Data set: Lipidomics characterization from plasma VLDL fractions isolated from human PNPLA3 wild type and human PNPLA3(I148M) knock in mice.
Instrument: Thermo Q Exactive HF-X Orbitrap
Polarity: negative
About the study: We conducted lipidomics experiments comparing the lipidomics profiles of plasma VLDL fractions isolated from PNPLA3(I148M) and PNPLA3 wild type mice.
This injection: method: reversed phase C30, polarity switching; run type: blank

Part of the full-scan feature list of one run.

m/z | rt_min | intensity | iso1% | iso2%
292.0904 | 17.94 | 6.1e4 | - | -
471.9436 | 17.95 | 1.2e5 | - | -
216.1180 | 17.95 | 1.1e5 | - | -
651.6312 | 17.95 | 9.3e4 | - | -
526.4934 | 17.95 | 9.0e4 | - | -
991.9030 | 17.97 | 1.8e5 | 83 | -
248.8267 | 17.98 | 1.3e5 | - | -
472.9362 | 17.98 | 1.1e5 | - | -
540.9239 | 17.98 | 7.9e4 | - | -
616.8704 | 17.98 | 6.9e4 | - | -
249.1173 | 18.00 | 1.1e5 | - | -
482.9578 | 18.00 | 8.1e4 | - | -
624.8605 | 18.01 | 1.0e5 | - | -
679.6626 | 18.01 | 8.3e4 | - | -
238.0080 | 18.03 | 1.0e5 | - | -
346.9977 | 18.03 | 8.6e4 | - | -
659.4669 | 18.03 | 8.1e4 | - | -
514.8939 | 18.04 | 1.1e5 | - | -
534.9315 | 18.04 | 9.2e4 | - | -
239.9499 | 18.04 | 7.6e4 | - | -
247.7949 | 18.05 | 9.6e4 | - | -
526.4746 | 18.05 | 7.9e4 | - | -
249.2139 | 18.07 | 2.0e5 | - | -
1686.3930 | 18.07 | 1.6e5 | 139 | -
356.9016 | 18.08 | 1.1e5 | - | -
249.1738 | 18.08 | 8.8e4 | - | -
365.8847 | 18.08 | 8.5e4 | - | -
570.5176 | 18.08 | 8.5e4 | - | -
482.9578 | 18.10 | 1.0e5 | - | -
454.4361 | 18.10 | 9.6e4 | - | -
737.5827 | 18.10 | 8.8e4 | - | -
227.0282 | 18.10 | 6.7e4 | - | -
1566.9654 | 18.11 | 1.1e5 | - | -
497.4401 | 18.13 | 1.2e5 | - | -
581.5330 | 18.13 | 1.1e5 | - | -
493.4628 | 18.13 | 8.1e4 | - | -
237.9309 | 18.13 | 8.0e4 | - | -
741.6536 | 18.14 | 1.2e5 | - | -
413.0908 | 18.14 | 1.2e5 | - | -
484.4464 | 18.16 | 1.1e5 | - | -
439.8893 | 18.17 | 1.1e5 | - | -
218.0781 | 18.17 | 1.1e5 | - | -
306.9196 | 18.17 | 8.9e4 | - | -
248.8305 | 18.19 | 1.2e5 | - | -
238.9320 | 18.19 | 1.0e5 | - | -
284.9430 | 18.19 | 9.7e4 | - | -
231.0487 | 18.19 | 7.8e4 | - | -
920.9531 | 18.20 | 9.5e4 | - | -
282.9427 | 18.20 | 8.5e4 | - | -
652.8300 | 18.20 | 6.9e4 | - | -
624.6031 | 18.21 | 9.5e4 | - | -
371.1684 | 18.21 | 8.1e4 | - | -
342.0540 | 18.21 | 7.0e4 | - | -
249.0097 | 18.23 | 1.8e5 | - | -
656.8238 | 18.23 | 9.5e4 | - | -
486.4234 | 18.23 | 8.7e4 | - | -
457.1672 | 18.23 | 6.2e4 | - | -
250.9643 | 18.23 | 6.0e4 | - | -
245.9891 | 18.24 | 1.1e5 | - | -
490.8586 | 18.24 | 6.7e4 | - | -
521.4948 | 18.26 | 1.1e5 | - | -
285.9675 | 18.26 | 8.9e4 | - | -
621.6199 | 18.26 | 8.5e4 | - | -
313.0469 | 18.26 | 6.7e4 | - | -
304.9146 | 18.27 | 1.0e5 | - | -
500.9069 | 18.27 | 9.0e4 | - | -
582.8827 | 18.27 | 8.8e4 | - | -
840.9468 | 18.29 | 1.6e5 | - | -
570.5178 | 18.29 | 1.3e5 | - | -
538.9266 | 18.29 | 1.2e5 | - | -
582.9091 | 18.29 | 1.2e5 | - | -
317.0968 | 18.29 | 1.1e5 | - | -
262.9897 | 18.29 | 1.1e5 | - | -
1866.9427 | 18.29 | 8.8e4 | - | -
640.8112 | 18.29 | 8.5e4 | - | -
720.5909 | 18.29 | 8.5e4 | - | -
642.8072 | 18.29 | 8.4e4 | - | -
748.6204 | 18.29 | 7.8e4 | - | -
375.1641 | 18.29 | 7.0e4 | - | -
467.9491 | 18.29 | 6.6e4 | - | -
278.1112 | 18.30 | 9.7e4 | - | -
598.5490 | 18.30 | 9.3e4 | - | -
213.0992 | 18.30 | 8.9e4 | - | -
264.9344 | 18.30 | 7.5e4 | - | -
710.6508 | 18.32 | 1.0e5 | - | -
204.9403 | 18.32 | 8.3e4 | - | -
247.9837 | 18.32 | 8.1e4 | - | -
472.9362 | 18.32 | 7.4e4 | - | -
552.9431 | 18.33 | 1.2e5 | - | -
1666.9610 | 18.33 | 1.1e5 | - | -
331.1131 | 18.33 | 7.3e4 | - | -
781.6115 | 18.35 | 8.0e4 | - | -
507.8766 | 18.35 | 6.8e4 | - | -
581.5545 | 18.36 | 1.3e5 | - | -
225.8971 | 18.36 | 1.2e5 | - | -
466.9456 | 18.36 | 9.1e4 | - | -
624.8608 | 18.36 | 8.7e4 | - | -
221.1544 | 18.36 | 7.0e4 | - | -
250.9809 | 18.38 | 2.0e5 | - | -
1761.4113 | 18.38 | 1.4e5 | 97 | -
526.4938 | 18.38 | 9.1e4 | - | -
374.9072 | 18.38 | 7.5e4 | - | -
248.8269 | 18.39 | 1.1e5 | - | -
248.7755 | 18.39 | 1.1e5 | - | -
696.6595 | 18.39 | 8.3e4 | - | -
249.1749 | 18.39 | 8.2e4 | - | -
534.9316 | 18.39 | 7.1e4 | - | -
301.5285 | 18.39 | 7.1e4 | - | -
1007.8991 | 18.41 | 1.1e5 | - | -
241.0949 | 18.41 | 9.1e4 | - | -
484.9553 | 18.41 | 8.7e4 | - | -
346.9977 | 18.41 | 8.1e4 | - | -
1965.9278 | 18.44 | 1.0e5 | - | -
231.0489 | 18.44 | 7.0e4 | - | -
255.1096 | 18.44 | 6.7e4 | - | -
235.9332 | 18.45 | 1.0e5 | - | -
399.9602 | 18.45 | 9.0e4 | - | -
506.8719 | 18.45 | 8.3e4 | - | -
500.9076 | 18.45 | 7.1e4 | - | -
264.9345 | 18.47 | 9.8e4 | - | -
610.8435 | 18.47 | 8.4e4 | - | -
1029.8709 | 18.48 | 1.8e5 | - | -
236.9297 | 18.50 | 2.0e5 | - | -
306.9195 | 18.50 | 1.2e5 | - | -
304.9146 | 18.50 | 9.2e4 | - | -
385.9391 | 18.50 | 7.9e4 | - | -
582.9084 | 18.51 | 8.6e4 | - | -
397.3693 | 18.51 | 8.5e4 | - | -
1566.9658 | 18.52 | 1.5e5 | - | -
1866.9448 | 18.52 | 9.9e4 | - | -
249.1184 | 18.54 | 1.3e5 | - | -
1290.1543 | 18.54 | 1.2e5 | - | -
624.8596 | 18.54 | 1.2e5 | - | -
1378.1112 | 18.54 | 1.1e5 | 108 | -
300.0818 | 18.54 | 9.9e4 | - | -
443.1516 | 18.55 | 1.3e5 | - | -
751.7177 | 18.55 | 1.0e5 | - | -
852.9663 | 18.55 | 1.0e5 | - | -
484.4464 | 18.55 | 9.3e4 | - | -
247.9833 | 18.55 | 8.6e4 | - | -
315.0823 | 18.55 | 7.9e4 | - | -
541.5094 | 18.55 | 6.5e4 | - | -
568.8932 | 18.57 | 9.0e4 | - | -
626.5813 | 18.57 | 7.1e4 | - | -
222.8785 | 18.58 | 8.4e4 | - | -
202.9180 | 18.60 | 1.2e5 | - | -
514.9219 | 18.60 | 1.1e5 | - | -
230.0415 | 18.60 | 9.8e4 | - | -
375.1647 | 18.60 | 7.7e4 | - | -
301.5277 | 18.60 | 7.2e4 | - | -
511.4556 | 18.60 | 7.2e4 | - | -
773.6425 | 18.60 | 7.0e4 | - | -
247.7951 | 18.61 | 1.0e5 | - | -
428.9642 | 18.61 | 7.8e4 | - | -
506.8727 | 18.61 | 5.9e4 | - | -
264.9345 | 18.63 | 1.0e5 | - | -
638.8145 | 18.63 | 7.3e4 | - | -
580.5770 | 18.63 | 6.5e4 | - | -
204.9402 | 18.63 | 5.9e4 | - | -
566.5605 | 18.64 | 1.1e5 | - | -
385.9396 | 18.65 | 8.8e4 | - | -
1666.9622 | 18.65 | 7.6e4 | - | -
707.6940 | 18.65 | 6.5e4 | - | -
536.9297 | 18.67 | 1.3e5 | - | -
550.9450 | 18.67 | 8.9e4 | - | -
329.1586 | 18.69 | 1.4e5 | - | -
656.8236 | 18.69 | 1.2e5 | - | -
414.1248 | 18.70 | 1.1e5 | - | -
536.8647 | 18.70 | 1.0e5 | - | -
218.0781 | 18.70 | 9.5e4 | - | -
602.8545 | 18.70 | 7.7e4 | - | -
249.0101 | 18.72 | 2.0e5 | - | -
580.5774 | 18.72 | 1.1e5 | - | -
221.1543 | 18.72 | 1.0e5 | - | -
237.9310 | 18.72 | 9.3e4 | - | -
248.8305 | 18.74 | 1.3e5 | - | -
227.0281 | 18.74 | 1.2e5 | - | -
235.9192 | 18.74 | 1.1e5 | - | -
758.9428 | 18.74 | 9.1e4 | - | -
244.1067 | 18.74 | 8.4e4 | - | -
472.9362 | 18.74 | 7.4e4 | - | -
200.9191 | 18.76 | 1.3e5 | - | -
287.0696 | 18.76 | 9.2e4 | - | -
344.0910 | 18.76 | 7.7e4 | - | -
428.1018 | 18.76 | 7.2e4 | - | -
265.1478 | 18.76 | 6.2e4 | - | -
652.8298 | 18.77 | 9.5e4 | - | -
204.9403 | 18.77 | 8.7e4 | - | -
246.9776 | 18.79 | 9.7e4 | - | -
486.4238 | 18.79 | 9.4e4 | - | -
610.8433 | 18.79 | 7.0e4 | - | -
315.0819 | 18.80 | 8.6e4 | - | -
635.6369 | 18.80 | 7.6e4 | - | -
737.5828 | 18.82 | 9.8e4 | - | -
301.5247 | 18.82 | 9.0e4 | - | -
594.5929 | 18.82 | 7.6e4 | - | -
255.1098 | 18.82 | 7.1e4 | - | -
514.8945 | 18.83 | 1.4e5 | - | -
609.5856 | 18.83 | 1.4e5 | - | -
467.9486 | 18.83 | 9.2e4 | - | -
227.1152 | 18.83 | 7.2e4 | - | -
920.9530 | 18.85 | 1.1e5 | - | -
727.6490 | 18.85 | 8.2e4 | - | -
266.9103 | 18.85 | 8.0e4 | - | -
238.0079 | 18.86 | 8.8e4 | - | -
715.6142 | 18.86 | 8.3e4 | - | -
779.7489 | 18.86 | 8.0e4 | - | -
286.1164 | 18.86 | 7.7e4 | - | -
315.1425 | 18.86 | 7.6e4 | - | -
352.8546 | 18.88 | 1.5e5 | - | -
248.7758 | 18.88 | 1.2e5 | - | -
362.9417 | 18.88 | 1.0e5 | - | -
262.9899 | 18.88 | 9.7e4 | - | -
526.4938 | 18.88 | 8.2e4 | - | -
576.8827 | 18.88 | 7.1e4 | - | -
1766.9511 | 18.89 | 1.4e5 | - | -
230.0415 | 18.89 | 9.5e4 | - | -
626.5814 | 18.91 | 7.7e4 | - | -
374.9072 | 18.92 | 7.8e4 | - | -
428.9639 | 18.94 | 1.0e5 | - | -
343.1743 | 18.94 | 7.5e4 | - | -
411.3854 | 18.95 | 1.2e5 | - | -
230.0976 | 18.95 | 9.9e4 | - | -
372.1272 | 18.95 | 8.9e4 | - | -
466.9448 | 18.95 | 7.5e4 | - | -
652.6346 | 18.97 | 1.1e5 | - | -
566.5605 | 18.97 | 8.9e4 | - | -
260.9162 | 18.98 | 1.3e5 | - | -
262.1237 | 18.98 | 1.1e5 | - | -
250.9643 | 18.98 | 9.3e4 | - | -
231.0482 | 18.98 | 8.2e4 | - | -
484.4464 | 18.98 | 7.9e4 | - | -
484.9553 | 18.99 | 1.1e5 | - | -
568.8930 | 18.99 | 1.1e5 | - | -
208.0726 | 18.99 | 1.1e5 | - | -
852.9654 | 18.99 | 8.7e4 | - | -
702.5886 | 19.01 | 1.2e5 | - | -
1965.9344 | 19.01 | 1.0e5 | - | -
202.9179 | 19.01 | 1.0e5 | - | -
273.1206 | 19.01 | 8.4e4 | - | -
610.8433 | 19.01 | 8.1e4 | - | -
247.7950 | 19.02 | 1.1e5 | - | -
526.4746 | 19.02 | 1.0e5 | - | -
713.6213 | 19.02 | 9.8e4 | - | -
635.6360 | 19.02 | 9.8e4 | - | -
286.1163 | 19.02 | 8.6e4 | - | -
400.1088 | 19.02 | 8.3e4 | - | -
304.9145 | 19.02 | 8.1e4 | - | -
1566.9649 | 19.04 | 1.0e5 | - | -
235.9331 | 19.04 | 9.0e4 | - | -
649.6518 | 19.04 | 8.6e4 | - | -
428.1015 | 19.04 | 7.2e4 | - | -
744.5994 | 19.05 | 1.2e5 | - | -
213.0991 | 19.05 | 8.1e4 | - | -
543.0279 | 19.07 | 1.3e5 | - | -
227.0281 | 19.07 | 1.1e5 | - | -
500.9076 | 19.07 | 1.1e5 | - | -
457.1674 | 19.07 | 9.0e4 | - | -
280.0901 | 19.08 | 1.6e5 | - | -
375.1643 | 19.08 | 8.9e4 | - | -
594.5927 | 19.08 | 8.8e4 | - | -
294.9536 | 19.10 | 1.6e5 | - | -
538.9270 | 19.10 | 1.2e5 | - | -
262.9896 | 19.10 | 1.2e5 | - | -
580.5766 | 19.10 | 1.0e5 | - | -
411.3855 | 19.10 | 9.5e4 | - | -
397.3690 | 19.10 | 8.0e4 | - | -
384.0836 | 19.10 | 6.5e4 | - | -
237.9309 | 19.10 | 6.0e4 | - | -
245.9891 | 19.11 | 1.3e5 | - | -
371.1689 | 19.11 | 1.0e5 | - | -
427.1568 | 19.11 | 8.8e4 | - | -
794.9519 | 19.13 | 1.4e5 | - | -
301.1154 | 19.14 | 1.3e5 | - | -
248.8273 | 19.14 | 1.3e5 | - | -
466.9448 | 19.14 | 9.9e4 | - | -
1265.9825 | 19.14 | 9.2e4 | - | -
758.9437 | 19.14 | 9.0e4 | - | -
231.0483 | 19.14 | 8.4e4 | - | -
238.0080 | 19.14 | 6.7e4 | - | -
249.2205 | 19.15 | 1.3e5 | - | -
238.9320 | 19.15 | 1.0e5 | - | -
761.6063 | 19.15 | 8.5e4 | - | -
250.1601 | 19.17 | 1.3e5 | - | -
315.0820 | 19.17 | 7.7e4 | - | -
690.9561 | 19.18 | 1.6e5 | - | -
342.0532 | 19.18 | 7.7e4 | - | -
748.6210 | 19.20 | 9.1e4 | - | -
208.0726 | 19.20 | 8.1e4 | - | -
294.1797 | 19.20 | 8.0e4 | - | -
212.9876 | 19.20 | 7.4e4 | - | -
221.1544 | 19.20 | 7.4e4 | - | -
756.9462 | 19.21 | 1.4e5 | - | -
1766.9505 | 19.21 | 1.2e5 | - | -
247.9838 | 19.21 | 9.4e4 | - | -
752.7216 | 19.21 | 7.3e4 | - | -
250.9642 | 19.23 | 1.2e5 | - | -
229.9378 | 19.23 | 6.9e4 | - | -
352.8543 | 19.24 | 1.4e5 | - | -
313.0467 | 19.24 | 1.2e5 | - | -
508.8944 | 19.24 | 7.0e4 | - | -
456.8981 | 19.24 | 6.9e4 | - | -
1165.9909 | 19.24 | 6.8e4 | - | -
248.8304 | 19.26 | 1.5e5 | - | -
304.1269 | 19.26 | 6.3e4 | - | -
397.3690 | 19.27 | 1.1e5 | - | -
204.9403 | 19.27 | 1.0e5 | - | -
241.0948 | 19.27 | 9.3e4 | - | -
346.9978 | 19.27 | 7.7e4 | - | -
222.8784 | 19.29 | 9.9e4 | - | -
500.9074 | 19.29 | 9.4e4 | - | -
266.9105 | 19.29 | 6.9e4 | - | -
1666.9602 | 19.30 | 1.5e5 | - | -
218.0781 | 19.30 | 1.1e5 | - | -
246.9776 | 19.30 | 9.6e4 | - | -
568.8932 | 19.30 | 9.5e4 | - | -
300.0817 | 19.30 | 8.7e4 | - | -
550.9458 | 19.30 | 8.2e4 | - | -
287.0696 | 19.31 | 9.8e4 | - | -
663.6677 | 19.31 | 8.5e4 | - | -
244.1067 | 19.31 | 7.9e4 | - | -
315.0821 | 19.33 | 9.6e4 | - | -
278.1111 | 19.33 | 9.3e4 | - | -
779.7508 | 19.33 | 8.9e4 | - | -
301.5245 | 19.33 | 8.7e4 | - | -
549.5269 | 19.33 | 8.7e4 | - | -
427.1568 | 19.33 | 7.7e4 | - | -
521.4946 | 19.33 | 7.6e4 | - | -
396.8918 | 19.34 | 1.2e5 | - | -
399.9602 | 19.34 | 9.0e4 | - | -
525.4523 | 19.34 | 8.0e4 | - | -
554.5257 | 19.36 | 1.4e5 | - | -
284.9430 | 19.36 | 1.1e5 | - | -
1566.9674 | 19.36 | 9.7e4 | - | -
386.1303 | 19.36 | 6.9e4 | - | -
608.6078 | 19.39 | 9.2e4 | - | -
472.9360 | 19.39 | 6.9e4 | - | -
569.5398 | 19.40 | 8.3e4 | - | -
715.6149 | 19.40 | 8.3e4 | - | -
202.9180 | 19.42 | 1.0e5 | - | -
680.6661 | 19.42 | 1.0e5 | - | -
208.0727 | 19.42 | 8.5e4 | - | -
229.1310 | 19.42 | 7.4e4 | - | -
554.5049 | 19.43 | 1.1e5 | - | -
456.8983 | 19.43 | 1.0e5 | - | -
514.8943 | 19.43 | 8.5e4 | - | -
610.8437 | 19.43 | 8.3e4 | - | -
203.0206 | 19.45 | 1.2e5 | - | -
247.9826 | 19.45 | 9.3e4 | - | -
375.1645 | 19.45 | 8.1e4 | - | -
737.5824 | 19.46 | 1.3e5 | - | -
264.9344 | 19.46 | 9.4e4 | - | -
362.9417 | 19.46 | 8.7e4 | - | -
656.8868 | 19.46 | 7.6e4 | - | -
238.0078 | 19.47 | 7.3e4 | - | -
235.9192 | 19.49 | 1.1e5 | - | -
457.1669 | 19.49 | 1.1e5 | - | -
466.9449 | 19.49 | 7.2e4 | - | -
542.4864 | 19.50 | 2.0e5 | - | -
248.8270 | 19.50 | 1.3e5 | - | -
458.8950 | 19.50 | 1.3e5 | - | -
236.1057 | 19.50 | 1.3e5 | - | -
1866.9463 | 19.50 | 8.1e4 | - | -
342.0536 | 19.52 | 8.4e4 | - | -
852.9649 | 19.53 | 1.0e5 | - | -
467.9484 | 19.53 | 8.7e4 | - | -
552.9428 | 19.53 | 8.4e4 | - | -
521.9152 | 19.53 | 6.2e4 | - | -
1566.9641 | 19.55 | 1.1e5 | - | -
218.0781 | 19.56 | 9.7e4 | - | -
526.4745 | 19.56 | 8.6e4 | - | -
582.5360 | 19.58 | 1.2e5 | - | -
372.1273 | 19.58 | 1.1e5 | - | -
367.9072 | 19.58 | 8.2e4 | - | -
514.9217 | 19.58 | 6.7e4 | - | -
227.0282 | 19.59 | 8.7e4 | - | -
669.6297 | 19.59 | 8.1e4 | - | -
386.1307 | 19.59 | 8.0e4 | - | -
815.6039 | 19.59 | 7.1e4 | - | -
367.1354 | 19.61 | 1.7e5 | - | -
497.4592 | 19.61 | 1.1e5 | - | -
262.9896 | 19.62 | 9.4e4 | - | -
413.0912 | 19.63 | 1.7e5 | - | -
468.4516 | 19.63 | 9.7e4 | - | -
284.9432 | 19.63 | 8.4e4 | - | -
244.1067 | 19.63 | 8.3e4 | - | -
362.9414 | 19.63 | 8.2e4 | - | -
396.8916 | 19.65 | 1.1e5 | - | -
371.1692 | 19.65 | 1.1e5 | - | -
221.1543 | 19.65 | 9.6e4 | - | -
1007.8982 | 19.65 | 7.3e4 | - | -
838.9491 | 19.68 | 2.1e5 | - | -
237.0758 | 19.68 | 1.3e5 | - | -
300.1318 | 19.68 | 8.7e4 | - | -
317.0969 | 19.69 | 1.5e5 | - | -
230.0977 | 19.69 | 1.2e5 | - | -
1265.9828 | 19.69 | 9.9e4 | - | -
457.1675 | 19.69 | 9.4e4 | - | -
266.9102 | 19.69 | 8.1e4 | - | -
1466.9702 | 19.71 | 1.1e5 | - | -
